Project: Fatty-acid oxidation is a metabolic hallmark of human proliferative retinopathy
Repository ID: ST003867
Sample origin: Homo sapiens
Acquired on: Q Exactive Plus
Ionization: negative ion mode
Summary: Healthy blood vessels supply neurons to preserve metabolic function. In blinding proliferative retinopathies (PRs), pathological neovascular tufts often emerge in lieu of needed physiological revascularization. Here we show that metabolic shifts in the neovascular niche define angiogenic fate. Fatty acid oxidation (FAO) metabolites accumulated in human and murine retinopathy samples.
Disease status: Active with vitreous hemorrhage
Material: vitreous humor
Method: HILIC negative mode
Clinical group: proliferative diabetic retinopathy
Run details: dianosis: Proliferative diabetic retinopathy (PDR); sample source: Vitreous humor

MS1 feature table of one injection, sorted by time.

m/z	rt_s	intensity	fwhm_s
216.031	178	2.0e5	4
510.296	178	1.7e5	2
525.344	178	7.0e5	13
202.052	178	2.7e5	5
482.302	178	2.0e5	6
289.073	178	1.6e5	6
365.223	179	3.3e5	19
257.046	179	8.6e5	39
116.072	179	7.3e5	10
160.912	179	4.3e5	55
408.284	179	3.0e5	15
178.087	179	2.5e5	23
499.328	179	2.5e5	15
486.316	179	1.8e5	4
232.043	179	1.3e5	2
508.317	179	4.2e5	8
169.017	179	2.8e5	21
142.023	179	2.7e5	2
467.302	179	2.6e5	15
150.040	179	2.3e5	4
360.116	179	2.3e5	4
374.132	179	1.9e5	4
435.276	179	1.7e5	8
691.388	179	1.4e5	4
394.054	180	1.9e5	4
506.302	180	1.7e5	7
235.018	180	1.7e5	8
195.051	180	2.9e5	37
149.047	180	2.9e5	4
554.372	180	1.5e5	2
208.069	181	5.7e5	73
225.080	181	3.3e5	34
551.359	181	1.9e5	2
293.176	181	1.4e5	5
312.050	181	3.3e5	5
235.112	181	1.9e5	9
192.070	181	4.8e5	37
476.056	181	1.5e5	4
209.066	181	5.4e5	71
442.271	181	1.4e5	2
299.117	182	6.1e5	23
83.011	182	1.9e5	8
489.284	182	1.6e5	3
190.051	183	3.2e5	4
418.250	183	1.4e5	3
98.949	183	4.7e5	4
253.075	183	3.9e5	28
141.069	183	2.5e5	3
175.035	183	1.9e5	3
266.067	183	2.1e5	3
289.081	183	1.8e5	4
100.946	184	1.7e5	3
232.059	184	1.7e5	3
173.093	184	2.4e5	7
278.154	184	1.6e5	6
147.045	184	5.0e5	5
328.078	185	9.2e5	5
112.986	185	5.2e5	3
239.129	185	2.8e5	4
218.080	185	2.3e5	3
376.144	185	1.5e5	3
157.012	185	1.4e5	7
574.088	185	1.9e5	4
410.081	185	6.7e5	5
273.098	185	1.4e5	2
165.075	186	1.3e6	6
247.078	186	5.7e5	5
492.084	186	3.9e5	5
130.051	186	3.3e5	7
135.031	186	3.1e5	3
299.006	186	2.7e5	3
206.997	186	1.5e5	2
141.071	186	2.8e5	8
209.074	186	2.0e5	2
210.036	186	1.4e5	5
314.128	186	2.0e5	6
275.101	186	1.8e5	4
212.055	186	1.8e5	5
450.295	186	1.6e5	2
292.039	186	1.6e5	4
261.015	187	2.6e5	3
89.044	187	3.7e5	5
300.112	187	1.7e5	6
554.372	187	1.5e5	3
143.035	187	1.4e5	2
331.000	187	1.8e5	5
171.047	187	4.7e5	6
281.249	187	2.6e5	4
365.268	188	8.3e5	5
374.043	188	3.1e5	3
141.041	188	2.3e5	6
142.049	188	1.9e5	3
252.047	188	9.8e5	6
498.056	188	5.6e5	6
138.023	188	4.6e5	2
141.005	188	4.0e5	4
447.271	188	3.1e5	4
199.070	188	2.9e5	4
371.169	188	2.2e5	5
456.045	188	2.0e5	3
156.028	188	2.0e5	2
662.064	188	1.9e5	2
328.985	188	1.7e5	1
188.007	188	1.7e5	3
334.050	188	1.2e6	6
416.053	188	1.1e6	6
289.166	188	8.9e5	5
580.060	188	3.4e5	4
269.010	188	2.6e5	3
107.050	188	2.4e5	3
214.079	188	2.3e5	4
286.105	188	2.2e5	2
435.276	188	2.2e5	1
529.273	188	1.7e5	2
309.171	188	1.5e5	3
269.249	189	3.4e5	5
385.008	189	2.8e5	4
118.051	189	1.6e5	3
138.023	189	4.9e5	1
290.169	189	1.9e5	2
212.065	190	4.1e5	5
287.098	190	1.4e5	2
224.057	190	3.8e5	4
337.236	190	9.5e5	6
203.002	190	8.5e5	3
236.093	191	4.4e5	4
93.034	191	1.6e5	4
212.089	191	2.0e5	8
267.091	191	1.9e5	2
583.246	191	1.8e5	2
154.000	191	3.5e5	4
130.087	191	3.1e5	12
338.240	191	2.1e5	4
183.052	191	3.2e5	5
132.067	192	2.4e5	7
192.981	192	2.3e5	4
592.029	192	1.7e5	2
86.000	192	2.2e5	2
212.064	192	4.1e5	1
419.239	192	3.5e5	5
501.242	192	1.8e5	4
73.029	192	1.4e5	5
214.079	192	1.7e5	3
339.050	193	1.7e5	7
278.154	193	1.4e5	1
168.078	193	2.3e5	4
188.002	193	1.7e5	3
241.217	193	2.2e5	6
399.024	193	2.0e5	2
215.093	193	1.9e5	2
317.021	193	2.4e5	2
414.254	193	2.2e5	3
271.062	193	1.9e5	3
463.013	194	1.5e5	4
250.081	194	1.4e5	5
223.009	194	2.3e5	4
82.003	194	1.9e5	6
293.176	194	1.6e5	2
83.011	194	1.4e5	3
448.260	194	1.4e5	3
413.004	194	1.6e5	9
116.972	195	1.8e5	2
114.025	195	1.6e5	3
227.202	195	8.6e5	6
225.024	195	5.0e5	21
331.000	195	1.9e5	3
309.205	195	2.9e5	2
334.144	195	1.6e5	2
141.027	196	7.1e5	3
141.029	196	4.0e5	12
141.004	196	3.5e5	3
122.022	196	3.3e5	20
136.992	196	3.3e5	5
142.023	196	6.0e5	11
592.029	196	1.6e5	4
391.238	196	1.6e5	3
87.009	196	1.8e5	4
367.089	197	2.3e5	4
277.144	197	1.8e5	1
263.107	197	1.4e5	2
739.003	197	2.5e5	11
185.082	197	2.3e5	3
285.086	197	7.6e5	5
359.032	197	7.5e5	45
110.976	197	5.5e5	3
195.051	197	2.3e5	2
307.068	197	2.0e5	2
214.079	197	1.9e5	3
200.989	197	1.7e5	2
539.072	197	1.4e5	3
455.014	198	7.3e5	20
249.977	198	2.4e5	7
346.019	198	4.2e5	23
293.062	198	3.0e5	4
143.991	198	2.3e5	12
523.037	198	4.0e5	14
212.067	198	3.5e5	4
673.030	198	3.1e5	16
375.065	198	2.7e5	5
731.037	198	2.6e5	6
